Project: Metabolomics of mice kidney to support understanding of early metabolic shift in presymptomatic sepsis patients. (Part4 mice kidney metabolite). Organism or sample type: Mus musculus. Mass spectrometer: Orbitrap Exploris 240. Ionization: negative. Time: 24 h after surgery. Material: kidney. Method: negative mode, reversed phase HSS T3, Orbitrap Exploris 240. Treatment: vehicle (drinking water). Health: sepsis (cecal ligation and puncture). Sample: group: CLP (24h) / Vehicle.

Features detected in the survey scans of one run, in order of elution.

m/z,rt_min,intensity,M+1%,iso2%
214.109,6.70,1.1e5,-,-
370.033,6.70,1.0e5,-,-
394.199,6.70,9.5e4,-,-
871.473,6.70,9.3e4,-,-
494.240,6.70,8.8e4,-,-
419.121,6.70,8.1e4,-,-
414.214,6.70,6.6e4,-,-
559.260,6.71,3.3e5,-,-
366.180,6.71,2.7e5,-,-
202.108,6.71,2.6e5,-,-
481.244,6.71,2.6e5,-,-
503.179,6.71,2.0e5,-,-
445.267,6.71,1.9e5,-,-
286.177,6.71,1.8e5,-,-
428.251,6.71,1.7e5,-,-
627.295,6.71,1.6e5,-,-
334.123,6.71,1.6e5,-,-
440.035,6.71,1.5e5,-,-
425.163,6.71,1.3e5,-,-
491.273,6.71,1.2e5,-,-
791.907,6.71,1.2e5,-,-
487.109,6.71,1.1e5,-,-
389.186,6.71,1.1e5,-,-
483.241,6.71,1.0e5,-,-
530.247,6.71,9.3e4,-,-
521.335,6.72,2.7e5,32,-
363.166,6.72,2.6e5,-,-
212.093,6.72,1.6e5,-,-
517.325,6.72,1.5e5,-,-
747.332,6.72,1.3e5,-,-
608.367,6.72,1.1e5,-,-
404.192,6.73,3.8e5,-,-
676.295,6.73,3.0e5,-,-
589.795,6.73,2.8e5,59,-
830.442,6.73,2.1e5,45,-
392.183,6.73,1.6e5,-,-
797.416,6.73,1.5e5,39,-
477.159,6.73,1.1e5,-,-
573.326,6.73,1.0e5,-,-
131.071,6.73,9.1e4,-,-
259.130,6.74,4.7e5,-,-
604.298,6.74,4.5e5,31,-
526.281,6.74,4.2e5,-,-
371.230,6.74,3.6e5,-,-
350.172,6.74,3.2e5,-,-
553.300,6.74,3.2e5,-,-
536.309,6.74,2.8e5,-,-
570.273,6.74,2.2e5,-,-
518.335,6.74,1.8e5,-,-
549.286,6.74,1.4e5,37,-
490.304,6.74,1.4e5,-,-
401.204,6.74,8.7e4,-,-
225.008,6.74,8.1e4,-,-
216.124,6.74,7.6e4,-,-
492.197,6.76,3.5e5,22,-
414.180,6.76,3.2e5,23,33
334.177,6.76,3.2e5,19,-
360.214,6.76,3.1e5,18,-
486.258,6.76,2.3e5,-,-
350.185,6.76,2.3e5,-,-
428.201,6.76,2.2e5,-,-
889.896,6.76,1.8e5,90,-
592.372,6.76,1.6e5,-,-
357.128,6.76,1.3e5,-,-
803.479,6.76,1.2e5,-,-
378.204,6.76,1.1e5,-,-
207.012,6.76,1.0e5,-,-
158.082,6.76,9.6e4,-,-
442.267,6.76,8.5e4,-,-
352.182,6.76,8.2e4,-,-
441.199,6.76,7.7e4,-,-
452.238,6.76,6.7e4,-,-
521.299,6.77,2.7e5,-,-
320.161,6.77,2.0e5,-,-
656.367,6.77,2.0e5,-,-
598.300,6.77,1.1e5,-,-
420.083,6.77,7.6e4,-,-
415.220,6.78,5.3e5,19,-
675.364,6.78,5.0e5,80,-
360.193,6.78,4.9e5,21,-
677.425,6.78,4.6e5,36,6
628.245,6.78,3.5e5,-,-
447.148,6.78,3.5e5,17,-
412.050,6.78,3.4e5,21,-
391.149,6.78,3.4e5,-,-
550.228,6.78,2.8e5,-,-
379.161,6.78,2.1e5,-,-
345.143,6.78,1.8e5,-,-
377.081,6.78,1.7e5,-,-
159.066,6.78,1.6e5,-,-
792.414,6.78,1.6e5,-,-
529.213,6.78,1.5e5,-,-
560.258,6.78,1.3e5,-,-
577.247,6.78,1.3e5,-,-
372.214,6.78,1.2e5,-,-
600.232,6.78,1.1e5,-,-
402.021,6.78,1.0e5,-,-
612.338,6.78,9.7e4,-,-
418.083,6.78,8.9e4,-,-
693.381,6.78,8.5e4,-,-
443.287,6.78,8.2e4,-,-
478.214,6.78,7.7e4,-,-
549.217,6.79,2.5e5,-,-
846.378,6.79,2.2e5,77,-
835.469,6.79,2.1e5,94,-
471.202,6.79,1.7e5,-,-
533.223,6.79,1.5e5,-,-
457.267,6.79,1.4e5,-,-
485.187,6.79,1.2e5,-,-
455.207,6.79,1.1e5,-,-
115.076,6.79,9.7e4,-,-
500.237,6.79,9.3e4,-,-
516.304,6.79,7.8e4,-,-
465.235,6.79,7.0e4,-,-
482.226,6.79,6.7e4,-,-
314.172,6.80,4.2e5,-,-
344.219,6.80,2.3e5,-,-
428.165,6.80,1.9e5,-,-
528.316,6.80,1.7e5,-,-
506.212,6.80,1.5e5,-,-
458.213,6.80,9.3e4,-,-
496.314,6.80,8.1e4,-,-
391.220,6.81,5.0e5,-,-
483.240,6.81,4.3e5,25,-
392.219,6.81,3.2e5,-,-
366.197,6.81,2.6e5,-,-
458.244,6.81,1.8e5,-,-
424.209,6.81,1.5e5,-,-
396.211,6.81,1.2e5,-,-
387.207,6.81,9.7e4,-,-
192.067,6.81,8.9e4,-,-
427.141,6.81,8.0e4,-,-
465.185,6.82,4.2e5,-,-
670.342,6.82,4.1e5,36,-
516.268,6.82,3.5e5,31,-
461.089,6.82,3.3e5,-,-
748.861,6.82,3.0e5,66,-
491.288,6.82,2.9e5,-,-
430.160,6.82,2.5e5,-,-
544.263,6.82,1.8e5,-,-
378.167,6.82,1.7e5,-,-
499.289,6.82,1.5e5,-,-
384.154,6.82,1.3e5,-,-
720.351,6.82,1.2e5,88,-
942.509,6.82,1.1e5,-,-
616.260,6.82,1.1e5,-,-
538.245,6.82,1.1e5,-,-
416.091,6.82,1.1e5,-,-
451.060,6.82,9.5e4,-,-
464.200,6.82,8.3e4,-,-
565.263,6.82,7.2e4,-,-
557.295,6.83,3.1e5,-,-
171.103,6.83,2.8e5,-,-
643.440,6.83,1.8e5,-,-
503.252,6.83,1.3e5,-,-
407.206,6.83,8.2e4,-,-
412.049,6.84,4.4e5,-,-
592.372,6.84,4.4e5,38,-
330.204,6.84,3.8e5,-,-
170.082,6.84,3.7e5,-,-
545.226,6.84,2.9e5,24,-
903.496,6.84,2.9e5,103,-
570.326,6.84,2.8e5,-,-
594.330,6.84,2.5e5,27,-
606.304,6.84,2.5e5,27,-
428.201,6.84,2.4e5,-,-
709.396,6.84,2.3e5,35,-
472.268,6.84,2.1e5,-,-
467.210,6.84,2.0e5,20,30
684.319,6.84,1.9e5,-,-
603.336,6.84,1.8e5,-,-
654.236,6.84,1.7e5,-,-
204.070,6.84,1.5e5,-,-
313.133,6.84,1.3e5,-,-
431.233,6.84,1.3e5,-,-
633.322,6.84,1.2e5,-,-
477.238,6.84,1.2e5,-,-
579.292,6.84,1.2e5,-,-
433.257,6.84,1.1e5,-,-
546.167,6.84,1.1e5,-,-
387.225,6.84,1.0e5,-,-
236.979,6.84,1.0e5,-,-
385.210,6.84,9.8e4,-,-
208.061,6.84,9.2e4,-,-
926.499,6.84,9.1e4,-,-
463.200,6.84,8.9e4,-,-
649.394,6.84,8.6e4,-,-
350.185,6.84,7.9e4,-,-
499.239,6.86,4.7e5,26,-
663.409,6.86,4.5e5,34,-
391.149,6.86,3.8e5,15,-
421.223,6.86,3.6e5,18,34
385.246,6.86,3.0e5,-,-
578.356,6.86,2.7e5,35,-
431.251,6.86,2.3e5,-,-
345.143,6.86,2.3e5,-,-
529.249,6.86,2.2e5,20,-
964.512,6.86,2.2e5,112,-
646.349,6.86,2.1e5,52,-
448.242,6.86,2.0e5,-,-
